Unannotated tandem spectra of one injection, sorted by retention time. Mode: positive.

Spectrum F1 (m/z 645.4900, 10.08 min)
111.1183 4
149.0435 4
163.1040 4
173.1163 5
219.9528 4
227.0525 5
237.1431 4
251.0906 5
257.1208 5
259.1586 4
281.1342 5
311.1288 5
318.1742 5
320.1985 5
451.3346 9
478.3202 5
503.3027 4
570.7115 5
581.3846 6
635.3360 5
643.4088 5
645.4885 100

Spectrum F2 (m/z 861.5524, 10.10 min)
163.1133 10
267.1199 10
415.1747 73
416.1792 27
471.2361 95
472.2384 25
527.2996 100
528.3037 19
563.2312 20
581.2355 33
582.2374 11
583.3576 15
619.2885 10
620.2975 10
637.3027 32
638.3062 9
675.3481 20
677.3603 9
693.3632 12
731.4193 17
859.5669 9
861.5494 56

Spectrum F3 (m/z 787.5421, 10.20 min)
87.0438 12
109.1344 11
125.0877 12
225.1127 9
261.1980 9
283.1138 10
311.1107 9
323.1592 11
333.2173 11
443.2622 13
538.3904 9
563.4404 9
594.4068 14
615.3890 13
669.0743 11
705.5420 11
727.5162 13
728.5186 10
783.5624 9
785.5115 21
785.5442 10
787.5390 100

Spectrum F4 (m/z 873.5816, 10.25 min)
164.0067 15
186.1051 15
261.1724 15
269.1679 14
334.1640 13
352.1722 17
371.2233 13
376.8634 14
388.2790 14
491.2630 12
497.7969 14
543.0084 12
593.3959 14
621.4185 14
649.2994 12
679.4362 12
687.3800 13
813.5544 33
814.5601 33
814.6797 14
870.5554 17
873.5779 100

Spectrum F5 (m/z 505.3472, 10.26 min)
72.9250 14
107.9640 13
116.0800 14
149.0262 12
162.0543 13
191.0317 14
226.1782 12
265.1317 14
283.1097 12
306.2072 14
335.0321 12
337.1510 18
339.1235 12
358.1935 13
371.1613 12
381.1853 13
390.2547 12
393.2254 69
394.2173 17
503.2813 32
503.4484 13
505.3490 100

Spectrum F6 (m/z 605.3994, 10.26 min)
125.0539 9
205.1419 8
225.0657 12
233.1243 14
251.1940 17
280.1608 8
293.2162 9
297.2083 21
308.1408 9
322.1631 34
323.1656 10
335.1586 8
381.0534 8
421.2584 12
434.2870 17
451.2576 9
493.2798 14
495.2701 9
602.4523 10
603.4062 27
603.4484 13
605.3991 100

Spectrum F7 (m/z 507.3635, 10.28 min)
89.0620 6
97.1020 10
147.1250 6
176.0607 7
184.8896 6
187.1423 7
224.2601 8
272.2779 6
283.1099 7
303.7079 7
333.9380 6
371.1631 7
375.1858 6
393.2204 14
395.2363 43
396.2427 9
404.1729 7
445.3358 9
483.3193 7
505.2885 7
505.3473 39
507.3631 100

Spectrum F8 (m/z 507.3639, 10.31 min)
149.0290 6
175.0311 6
199.1001 6
211.0583 7
218.9162 7
221.0775 6
242.8542 6
256.0541 6
280.2810 6
321.1740 10
363.8221 6
392.2019 6
395.2418 21
395.2866 6
445.3197 6
459.3518 6
460.1702 6
504.2856 9
505.2922 8
505.3377 17
505.3887 7
507.3626 100

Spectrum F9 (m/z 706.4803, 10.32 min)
130.0971 17
168.1052 15
179.8931 14
186.1253 19
218.1257 15
243.1656 15
280.1213 15
288.1971 16
303.1992 14
308.1519 16
313.1975 15
349.2513 15
363.2043 19
478.1289 16
482.2250 15
536.3764 14
594.3539 14
595.3760 17
649.4537 15
663.4657 18
704.5366 16
706.4839 100

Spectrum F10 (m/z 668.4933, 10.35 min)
182.0822 15
186.1238 13
190.1575 13
225.0737 29
228.0856 16
244.1359 24
251.0863 14
262.1399 29
280.1527 30
290.1374 26
301.1430 12
308.1473 100
309.1483 20
326.1541 14
364.2075 14
499.3454 24
545.3589 13
602.4266 25
610.4671 22
611.4843 13
665.4944 24
668.4941 53

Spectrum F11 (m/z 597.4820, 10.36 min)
107.0504 11
161.0594 11
190.1237 31
192.1380 15
193.1416 11
220.0967 13
225.0711 25
234.1123 10
236.1296 19
262.1066 73
264.1226 92
265.1239 28
280.1149 14
282.1315 11
376.1749 31
377.1713 14
377.1996 13
444.3037 11
488.2971 100
489.3022 25
490.3174 14
595.3777 23

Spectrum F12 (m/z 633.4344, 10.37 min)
155.1035 9
157.0811 10
169.0539 10
229.2720 10
230.1668 9
233.0834 10
241.0654 14
269.1005 9
281.7311 9
291.2395 9
310.3164 10
362.2017 11
392.2656 10
411.1959 16
411.2628 11
483.2247 10
521.3135 19
522.3126 24
523.3201 42
631.4009 15
631.4771 11
633.4312 100

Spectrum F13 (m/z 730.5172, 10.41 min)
118.0857 19
182.8964 16
184.0730 14
239.0520 16
241.0676 15
309.1182 14
351.1473 14
364.1697 17
488.2691 15
521.2980 14
559.3780 15
602.4583 18
604.4484 24
611.5098 15
618.4037 43
687.4279 21
691.2184 15
727.4659 41
727.9641 40
728.0195 17
728.4880 29
730.5164 100

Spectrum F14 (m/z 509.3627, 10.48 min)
82.9556 11
89.0589 12
107.9648 11
118.0857 11
124.0102 11
177.1346 10
230.1135 9
244.9902 10
284.3052 9
311.3130 13
312.0957 13
342.1272 11
356.2765 9
371.1664 22
372.1708 11
385.7782 9
397.2365 20
398.2308 14
447.6705 10
507.2873 9
507.3384 21
509.3611 100

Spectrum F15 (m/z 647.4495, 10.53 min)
162.0527 13
199.1064 14
255.1651 13
288.0260 16
346.2703 16
423.3041 15
477.3181 13
482.2603 13
534.3344 34
535.3253 14
536.3331 22
548.3922 16
580.4858 13
585.6123 16
587.5430 13
592.3521 13
609.2972 18
614.3835 13
623.9153 14
645.4434 21
645.4880 37
647.4511 100

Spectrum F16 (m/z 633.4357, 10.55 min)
157.0841 13
168.1034 13
187.0943 13
191.1265 13
195.0629 13
235.0945 12
256.9022 12
297.1048 11
366.1938 11
381.2928 13
409.2589 13
434.3183 16
455.3238 11
521.3057 45
522.3101 25
523.2969 11
524.3226 11
574.4378 15
589.3522 12
630.6627 13
631.4032 25
633.4324 100

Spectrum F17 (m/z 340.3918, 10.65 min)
81.9696 15
240.1405 12
336.3224 7
338.3499 17
340.3901 100

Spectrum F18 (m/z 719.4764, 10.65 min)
135.1203 15
157.0953 17
175.1365 14
247.0701 16
261.1149 15
291.1951 14
315.1640 13
327.1550 15
433.0100 14
547.3252 29
573.3174 16
577.5136 49
578.5182 16
609.3485 24
623.5314 15
689.5153 18
715.4634 14
715.5134 30
716.5200 42
717.4908 14
717.5330 15
719.4691 100

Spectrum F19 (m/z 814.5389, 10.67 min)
85.1000 21
87.0463 40
99.0829 20
117.0892 30
157.1502 19
185.1139 19
200.1228 20
215.1609 21
233.1713 20
235.1821 21
258.1627 32
259.1589 19
300.1715 19
306.1630 21
319.2037 21
345.7277 22
649.4393 25
810.5051 30
811.5520 44
811.6437 19
812.5549 26
814.5364 100

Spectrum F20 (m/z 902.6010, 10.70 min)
117.0938 7
145.0857 13
157.1258 7
175.1343 7
184.9007 6
203.1257 6
215.1479 7
235.1582 9
243.2843 6
267.1536 7
370.9678 6
518.3058 6
567.2898 6
568.3082 8
674.0578 6
819.8948 8
846.5841 7
899.5920 10
900.5841 15
900.5981 10
900.6792 10
902.5964 100

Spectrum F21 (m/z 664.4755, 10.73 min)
214.1264 7
242.1130 8
260.1294 8
278.1418 12
306.1312 7
354.2244 7
380.2073 11
381.2091 7
396.2353 10
398.2083 7
418.2615 7
440.2223 13
446.3230 8
492.3328 8
549.3331 7
551.3233 10
552.3513 61
553.3574 13
554.3582 8
661.4664 10
662.4828 16
664.4748 100

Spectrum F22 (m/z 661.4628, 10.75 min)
136.0637 20
234.1492 24
242.1092 19
260.1293 29
278.1421 31
324.1339 27
334.2040 52
341.2504 20
355.4152 20
380.2044 58
396.2291 22
440.2230 29
492.3289 22
508.3577 35
547.3244 22
548.3804 20
550.3744 24
552.3464 100
553.3596 56
592.4316 20
659.4418 27
661.4591 73

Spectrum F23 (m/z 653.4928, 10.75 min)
132.0977 11
141.0642 14
171.1393 13
179.0726 14
191.1803 14
195.1533 16
201.1274 18
235.1053 12
249.1882 11
251.0620 13
282.1108 15
287.0673 13
293.1790 15
306.2701 12
310.3085 13
325.3231 14
432.1946 12
437.2471 15
647.2156 12
651.4108 15
651.5142 13
653.4918 100

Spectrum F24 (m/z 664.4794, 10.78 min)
234.1456 8
260.1285 8
262.1403 8
293.1569 7
311.2996 12
316.1939 7
324.1372 8
380.2085 22
381.2079 8
438.2516 8
446.3301 8
492.3227 13
492.3342 8
549.3348 8
550.3727 23
552.3565 44
553.3583 11
607.3909 7
661.4739 8
661.5413 10
662.4971 86
664.4825 100

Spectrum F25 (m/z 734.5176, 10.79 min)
126.0952 8
149.0612 8
158.1341 8
160.1403 7
223.8389 7
255.2321 7
272.1615 8
318.1721 9
348.1714 8
362.1483 11
368.3539 8
376.1766 17
388.2375 8
405.2751 8
450.2385 7
508.3123 8
562.3699 19
563.3718 10
622.4043 22
622.4578 8
730.6346 8
734.5182 100

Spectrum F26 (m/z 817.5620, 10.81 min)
123.0926 12
131.0354 9
263.0971 20
272.1572 11
283.1153 15
293.1683 24
295.1188 10
316.1536 10
446.8147 10
613.9090 11
704.4158 12
756.5289 11
757.5442 13
759.4955 13
803.6373 10
813.5518 17
814.5451 97
815.0335 59
815.5359 55
816.0358 27
816.0515 17
817.5613 100

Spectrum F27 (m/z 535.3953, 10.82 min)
106.9627 10
123.0793 13
220.1741 9
253.2595 12
254.2665 9
281.2993 30
282.2788 100
283.2824 15
284.2691 9
292.1559 10
299.3048 20
332.9586 9
363.1706 16
371.1607 22
421.2591 16
423.2722 33
424.2789 12
470.3457 12
473.3900 10
533.3278 17
533.3699 21
535.3959 67

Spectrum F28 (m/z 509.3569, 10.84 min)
107.9682 7
141.0925 6
198.9708 5
235.1266 5
272.9475 5
282.8959 7
285.1062 8
371.1533 5
397.2323 51
398.1964 5
398.2384 10
399.2379 5
439.4029 5
462.6891 6
469.3288 8
470.3428 5
487.8138 7
491.0374 6
506.3929 6
507.3205 9
507.3810 6
509.3577 100

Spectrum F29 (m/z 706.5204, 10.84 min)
151.9233 8
163.1722 8
215.1469 14
244.1281 8
251.0905 16
334.1252 10
352.1323 11
418.2545 15
428.2403 10
436.2607 13
464.2593 13
482.2738 21
483.2713 10
594.3958 30
595.3936 13
596.4014 9
635.4351 8
702.5041 23
703.5083 19
704.4814 8
704.9623 9
706.5175 100

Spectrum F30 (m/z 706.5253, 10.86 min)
281.1577 5
306.1362 5
324.1435 8
334.1251 6
352.1410 9
362.2335 5
371.1579 5
392.2830 5
418.2609 7
460.3186 6
482.2791 12
548.3968 5
550.4034 8
551.3191 6
594.3994 29
594.5648 5
595.4072 10
645.4671 6
702.4996 12
703.5113 24
704.4967 7
706.5248 100

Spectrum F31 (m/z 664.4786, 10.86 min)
133.0846 10
217.1409 13
292.2210 10
324.1385 11
325.1509 10
334.2033 14
363.2015 10
364.2289 10
380.2036 12
409.7646 11
438.2437 11
548.3982 13
550.3723 18
551.3155 11
551.3762 17
552.3542 26
553.3532 11
604.4714 10
661.5005 12
662.4939 100
662.5661 11
664.4835 68

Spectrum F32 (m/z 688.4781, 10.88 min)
186.0675 13
189.1635 12
190.8981 12
205.0889 12
270.0989 13
338.2289 13
361.1927 15
379.2337 12
464.2215 17
476.2978 13
477.3289 14
506.3431 12
514.2495 13
541.0012 12
550.4935 13
576.3569 42
577.3586 21
577.4052 18
685.4486 15
686.4487 32
686.5872 12
688.4766 100

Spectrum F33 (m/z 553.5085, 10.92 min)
76.0658 3
123.1479 4
133.1203 4
184.9376 3
227.2398 4
252.9380 3
263.2565 12
264.2591 4
265.2450 4
279.7964 3
310.2398 4
313.0229 5
313.2480 100
314.2510 16
315.2437 8
369.2915 3
459.6734 3
516.1424 4
550.7458 29
551.5709 3
551.7487 29
553.5056 35

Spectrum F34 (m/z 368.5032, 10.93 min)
85.1203 24
91.0739 21
107.9918 23
134.0509 14
135.1488 12
162.0789 21
221.0902 16
269.1350 20
310.0752 12
324.3961 100
325.4020 26
331.3748 11
342.0748 13
353.1503 13
355.2643 15

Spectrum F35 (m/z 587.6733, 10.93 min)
107.1114 10
115.1008 7
116.1012 7
118.1236 7
157.1369 8
162.0834 7
165.1237 8
199.1783 9
207.0366 7
215.1004 7
224.9350 7
284.8741 7
305.2524 9
339.3262 7
366.0397 7
367.2633 7
475.4082 10
478.4722 7
549.7256 7
585.5466 7
585.6060 9
587.6722 100

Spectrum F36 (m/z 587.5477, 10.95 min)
117.0959 7
140.0891 9
165.0884 7
175.0397 7
181.9527 7
186.1219 8
186.8875 7
214.9847 7
255.1557 8
307.1428 7
333.0830 7
389.2423 7
418.2880 8
452.7353 8
479.3151 8
492.9404 7
531.4130 7
584.6123 7
584.8838 7
585.3787 7
585.5981 8
587.5497 100

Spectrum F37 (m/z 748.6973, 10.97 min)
107.9947 3
200.1414 4
228.1403 6
312.2133 3
341.2899 3
442.3727 8
506.4631 3
507.4632 3
551.7687 3
553.5087 4
554.5287 4
575.4903 4
636.5624 5
637.5521 3
638.5544 3
663.6024 4
666.6787 10
667.6852 4
688.6643 28
689.6681 18
690.6702 4
748.6990 100

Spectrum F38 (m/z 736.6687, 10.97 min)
164.0452 10
195.1436 18
237.1272 9
239.1449 24
255.1381 7
257.1555 12
258.1681 9
279.1495 11
281.1624 9
282.1713 9
297.1620 8
409.3210 8
451.3401 7
492.4410 8
623.5151 14
673.6257 13
675.6298 9
733.6476 62
733.7711 7
734.1511 10
734.6776 72
736.6674 100

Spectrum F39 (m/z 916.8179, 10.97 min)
131.1080 6
151.1060 6
158.9952 7
173.1604 7
175.1705 6
216.9725 6
243.9900 6
272.7532 7
281.2437 8
333.2656 6
358.2788 6
378.2901 6
440.3073 8
448.0085 6
473.0378 6
631.4559 6
835.8026 7
856.7825 6
912.8270 7
913.8422 7
914.7943 18
916.8163 100

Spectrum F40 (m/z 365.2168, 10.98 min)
90.9951 49
151.1452 45
158.9902 53
161.0550 82
167.9549 88
182.2291 71
182.7958 79
183.2262 63
184.2178 100
184.9336 62
186.0818 52
243.1553 90
247.1491 53
249.2163 53
265.1564 92
277.1973 84
305.2130 74
322.2341 69
343.2956 77
349.3889 86
363.2718 67
363.3316 82

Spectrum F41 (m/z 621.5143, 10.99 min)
125.1225 12
159.0089 12
162.0868 11
203.1064 12
233.1749 12
298.8830 12
312.1009 11
313.2508 36
321.2819 12
338.0811 12
348.0009 12
350.2690 12
501.4952 14
540.1342 11
553.5081 12
553.5963 11
554.5150 19
573.4846 18
599.5748 11
618.5920 19
619.5014 100
619.5785 23

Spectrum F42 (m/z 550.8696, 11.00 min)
141.0180 5
145.0438 5
147.0671 4
157.0997 6
170.1630 4
221.0597 4
263.3133 7
277.2803 5
280.1118 4
312.3147 6
313.3188 100
314.3226 11
323.2933 5
331.3439 5
349.2010 5
385.4345 5
435.4632 5
485.2619 4
531.5767 5
547.6350 14
548.6370 6
550.8703 60

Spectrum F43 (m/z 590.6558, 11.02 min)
109.1180 11
117.1452 13
176.1410 11
215.2441 13
217.0132 12
273.8143 13
301.2066 13
325.0219 16
447.4818 12
459.8394 12
466.5150 12
467.5205 11
479.5576 14
554.0894 12
559.6072 16
587.8040 100
588.0356 15
588.6262 16
588.6677 20
588.7167 14
588.8059 87
590.6640 49

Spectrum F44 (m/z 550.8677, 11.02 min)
108.0117 5
122.1271 8
155.0600 5
176.1434 6
193.1283 5
219.0360 5
263.3106 12
264.3180 6
289.7097 7
292.3182 6
313.3170 100
314.3213 7
323.2892 5
343.3250 5
385.3832 5
395.3339 6
435.4620 7
487.4317 5
502.5384 5
547.6277 10
548.6408 10
550.8686 92

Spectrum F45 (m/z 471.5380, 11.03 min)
80.9842 13
84.0802 16
91.0241 9
123.1312 8
172.1962 13
182.0240 12
201.0554 12
227.2663 12
236.1950 10
319.3615 8
323.1712 13
329.3810 11
338.1133 14
343.2845 12
371.3097 9
387.1535 10
387.3295 10
413.4863 9
416.0293 14
425.4095 12
469.4486 15
471.5335 100

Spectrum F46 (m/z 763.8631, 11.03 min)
103.0848 10
117.1534 8
176.1173 8
177.1810 9
184.9652 9
185.1951 10
203.2151 11
209.1737 8
212.1346 8
221.1836 8
286.2411 8
291.3501 11
387.3804 8
414.4410 11
423.4351 10
586.6766 9
701.8113 8
728.7980 9
732.8999 9
761.8522 32
762.1187 8
763.8648 100

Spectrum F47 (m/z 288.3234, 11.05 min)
77.0767 13
77.9099 11
93.1003 10
130.1243 21
134.0493 13
135.0226 14
144.1383 11
146.1257 23
147.1347 21
174.1318 11
175.1398 100
175.1697 12
176.1445 25
186.1378 26
187.1410 21
188.1548 22
190.1744 12
199.1608 11
210.1972 11
214.1826 10
286.3062 16
288.3240 78

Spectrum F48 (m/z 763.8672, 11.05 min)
117.1434 14
145.1523 15
157.1927 14
217.1845 15
258.2730 15
261.3016 13
273.3161 14
276.9606 12
288.3155 13
385.4442 12
394.4276 17
429.4706 12
467.4633 13
603.6676 13
605.6918 12
619.7137 15
632.6552 14
643.8269 12
651.6996 13
701.0258 19
761.8571 35
763.8738 100

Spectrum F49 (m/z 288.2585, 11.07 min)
118.0917 8
130.0942 10
133.0772 14
146.0900 18
147.1029 20
148.1072 9
158.0934 12
172.1087 8
175.1000 100
176.1020 11
186.0980 32
187.1022 9
188.1142 21
189.1175 16
199.1134 9
200.1103 11
200.1486 10
202.1265 13
214.1345 12
216.1467 10
220.1696 11
286.2434 19

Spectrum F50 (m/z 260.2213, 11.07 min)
56.9720 11
104.0760 13
107.0645 11
129.0826 12
130.0919 21
146.0899 32
147.0997 19
147.1240 12
164.9328 12
175.1037 100
176.1395 15
177.1145 11
184.1454 11
185.8859 11
186.0957 21
187.1022 14
188.1110 21
200.1499 15
202.1519 11
203.1340 12
215.1103 11
260.2216 80

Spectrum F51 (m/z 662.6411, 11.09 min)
107.9963 3
200.9353 3
224.1076 3
259.1135 3
266.9519 3
321.3983 3
383.2335 3
420.3956 13
421.4074 6
436.3387 3
440.3639 3
449.4051 3
478.4254 3
505.4010 3
541.9983 3
550.4918 16
551.4515 3
551.4963 16
552.5074 3
563.5413 4
659.6064 6
662.6413 100

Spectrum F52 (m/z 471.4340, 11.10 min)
97.0217 12
137.1281 18
177.1224 13
185.0248 11
199.0824 10
242.9033 12
254.1578 11
283.3336 11
284.3250 12
400.4424 11
411.2685 13
415.4359 11
425.4438 13
426.3834 11
427.3564 15
433.4406 12
437.4441 15
468.3000 11
469.3159 12
469.4124 11
469.4868 30
471.4329 100

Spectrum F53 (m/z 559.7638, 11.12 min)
95.1160 16
106.0949 20
129.1273 20
158.0889 15
160.1053 14
182.0331 13
287.3001 21
295.2372 15
303.2098 15
343.4192 18
355.1880 14
357.2933 14
383.3156 15
427.5104 25
449.4847 22
473.4839 13
478.3943 12
488.5679 14
557.6189 14
557.6838 16
557.8280 13
559.7632 100

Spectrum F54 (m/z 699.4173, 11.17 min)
90.9789 10
147.1116 10
157.1261 10
158.9729 10
173.1463 10
175.1295 11
181.0827 10
184.8904 10
217.0392 9
249.1178 11
261.1674 9
267.2161 11
311.3026 19
312.2995 10
359.0339 12
379.2968 9
394.7398 10
499.3577 10
614.1635 9
665.7654 9
697.4377 9
699.4193 100

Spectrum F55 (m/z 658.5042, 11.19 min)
185.0908 18
195.2294 28
216.9217 21
225.0867 21
277.1891 17
295.1900 32
313.2060 22
314.1848 17
352.2533 21
361.6997 17
464.3010 17
477.3213 100
477.4142 17
489.3162 21
507.3304 28
538.4019 20
549.3299 21
550.3575 21
601.4470 17
655.5563 18
655.6215 21
656.4852 21

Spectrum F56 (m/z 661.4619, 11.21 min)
113.0651 4
153.0896 5
179.1048 5
181.1217 4
195.1369 5
225.0750 5
242.2737 4
297.2057 4
312.1570 5
369.2319 5
377.1817 5
477.3186 20
478.3155 9
489.3166 7
509.4760 5
510.5594 6
549.3395 12
590.7014 4
658.5051 14
659.4641 6
659.4995 12
661.4583 100

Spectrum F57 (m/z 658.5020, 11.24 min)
135.1198 16
144.0744 21
163.1095 19
197.0793 24
225.0752 36
226.0955 17
288.2361 24
295.1917 23
306.1911 16
307.2473 16
309.2045 17
316.2311 16
334.2472 35
371.1571 16
477.3173 100
478.3198 34
479.3281 31
546.3823 22
549.3395 29
550.3605 20
598.2007 17
658.5007 28

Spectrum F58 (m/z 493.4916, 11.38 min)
121.0127 6
158.9987 7
179.1115 4
210.1406 6
225.8479 6
269.1945 13
271.2030 5
329.2604 6
357.2112 6
369.0731 5
377.3151 5
377.8715 5
381.3412 71
382.3475 21
383.3470 7
427.4104 5
458.9695 8
480.2952 7
486.2391 5
490.5277 5
491.5098 5
493.4893 100

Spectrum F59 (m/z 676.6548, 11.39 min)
90.9942 18
95.1057 19
96.9429 14
117.1208 15
220.1418 20
232.9542 15
251.2172 14
271.0197 14
271.2063 14
286.2745 18
291.3120 18
330.3327 15
417.1169 16
427.2723 16
456.9358 14
525.5518 15
564.5322 17
652.5717 18
653.1609 17
673.6169 24
674.5892 15
676.6625 100

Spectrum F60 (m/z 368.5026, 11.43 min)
110.9201 23
123.1454 17
135.0283 37
137.1249 31
165.1079 25
173.8975 28
176.1014 37
183.2323 22
216.9674 19
218.0522 18
253.3011 20
254.2259 26
278.8287 31
297.1775 23
321.2288 24
324.3935 100
325.3970 19
326.4019 18
347.3746 31
349.3896 18
353.3212 29
364.3025 21

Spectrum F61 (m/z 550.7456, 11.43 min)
176.1005 7
205.0982 7
237.8375 6
238.9518 7
260.1594 6
327.2862 6
343.1994 7
349.0589 6
349.2410 8
357.2786 6
385.2615 6
389.3855 6
412.2987 7
425.3222 7
445.4658 6
467.0631 9
511.0766 7
525.2688 8
538.1693 8
547.5447 12
548.4942 6
550.7446 100

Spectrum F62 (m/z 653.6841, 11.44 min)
163.1455 7
179.1060 10
190.1630 14
192.1822 19
207.1069 8
225.1244 29
226.9935 7
262.1649 15
263.1714 8
264.1797 52
265.1826 20
266.1847 7
280.1774 14
281.1815 7
282.1897 8
392.3256 12
432.3278 36
500.4868 7
544.4738 100
545.4779 39
546.4890 19
651.6630 7

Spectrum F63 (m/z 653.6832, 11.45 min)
158.9964 13
190.1626 16
192.1783 23
218.1635 14
225.1248 19
225.1555 8
236.1774 11
243.1363 11
262.1624 28
264.1800 94
265.1830 31
280.1808 12
281.1747 9
282.1956 25
370.3135 11
432.3266 21
434.3455 9
500.4730 9
544.4780 100
545.4781 11
546.4893 33
546.5787 9

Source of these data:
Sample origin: Pseudomonas aeruginosa
Instrument: maXis
Preparation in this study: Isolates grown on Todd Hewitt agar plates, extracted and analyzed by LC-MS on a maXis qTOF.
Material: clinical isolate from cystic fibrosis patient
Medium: Todd Hewitt agar
Study: CF Strains Todd Hewitt Agar
MassIVE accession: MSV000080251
